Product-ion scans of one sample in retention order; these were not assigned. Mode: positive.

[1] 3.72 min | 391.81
112.73; I=3,
148.88; I=100,
149.78; I=5,
166.03; I=3,
166.71; I=41,
259.84; I=13,
260.54; I=18,
278.00; I=5,
278.69; I=80

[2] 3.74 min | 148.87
84.66; I=6,
101.85; I=8,
102.56; I=9,
103.87; I=4,
104.59; I=13,
106.91; I=15,
116.52; I=100,
120.70; I=43,
126.13; I=4,
129.65; I=9,
130.68; I=6,
134.15; I=24,
134.77; I=63,
148.89; I=43

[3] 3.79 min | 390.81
112.62; I=3,
148.91; I=100,
166.67; I=58,
260.33; I=21,
278.67; I=72

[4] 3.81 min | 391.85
112.47; I=3,
148.88; I=100,
149.84; I=5,
166.66; I=52,
259.37; I=4,
260.36; I=28,
278.04; I=7,
278.68; I=81,
279.81; I=3

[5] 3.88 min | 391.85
112.61; I=4,
148.88; I=100,
149.81; I=3,
166.66; I=47,
259.16; I=3,
259.85; I=8,
260.49; I=22,
278.65; I=76

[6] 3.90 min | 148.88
72.78; I=14,
84.68; I=2,
104.69; I=5,
115.14; I=3,
116.70; I=100,
120.75; I=6,
129.74; I=17,
130.81; I=17,
134.37; I=88,
138.31; I=25,
148.66; I=25

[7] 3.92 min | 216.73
129.70; I=9,
142.89; I=40,
144.59; I=24,
146.80; I=5,
157.60; I=10,
169.14; I=14,
170.43; I=27,
172.93; I=6,
179.16; I=2,
197.95; I=43,
198.77; I=100,
199.82; I=12,
202.40; I=5,
216.41; I=13

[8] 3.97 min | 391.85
112.60; I=5,
148.91; I=100,
149.74; I=3,
165.94; I=4,
166.70; I=44,
260.32; I=25,
278.65; I=98

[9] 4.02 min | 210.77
110.65; I=3,
114.91; I=5,
136.75; I=5,
140.91; I=16,
146.63; I=6,
148.30; I=24,
148.91; I=100,
150.28; I=5,
155.08; I=4,
165.02; I=5,
166.75; I=67,
167.79; I=12,
174.96; I=14,
178.74; I=11,
182.08; I=3,
182.91; I=32,
183.60; I=3,
189.78; I=7,
192.78; I=24,
196.49; I=7,
207.11; I=11,
208.37; I=4,
211.07; I=45

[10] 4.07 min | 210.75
82.62; I=3,
147.07; I=6,
148.84; I=100,
166.72; I=27,
174.94; I=14,
178.50; I=8,
182.67; I=20,
184.67; I=3,
191.73; I=4,
192.85; I=15,
195.50; I=10,
210.94; I=11

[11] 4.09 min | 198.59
85.76; I=47,
94.66; I=8,
122.79; I=10,
134.76; I=4,
151.71; I=24,
152.73; I=12,
155.84; I=7,
165.20; I=10,
166.76; I=8,
179.73; I=57,
180.62; I=100,
184.26; I=7,
198.60; I=37

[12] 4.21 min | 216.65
68.79; I=23,
99.74; I=6,
126.71; I=10,
142.74; I=11,
146.74; I=26,
156.61; I=8,
158.57; I=21,
171.06; I=7,
180.78; I=26,
184.75; I=10,
187.45; I=5,
198.04; I=63,
198.77; I=100,
202.60; I=7,
216.83; I=9

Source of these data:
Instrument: LCQ Advantage
Study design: Pseudomonas aeruginosa PA14 was grown with or without the bile acid taurolithocholic acid (TLCA) to see how it alters specialized metabolism. Extracts were separated into fractions A-G and analysed by tandem MS, with media-only and media plus TLCA controls.
Run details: treatment: taurolithocholic acid (TLCA); run type: medium control
Data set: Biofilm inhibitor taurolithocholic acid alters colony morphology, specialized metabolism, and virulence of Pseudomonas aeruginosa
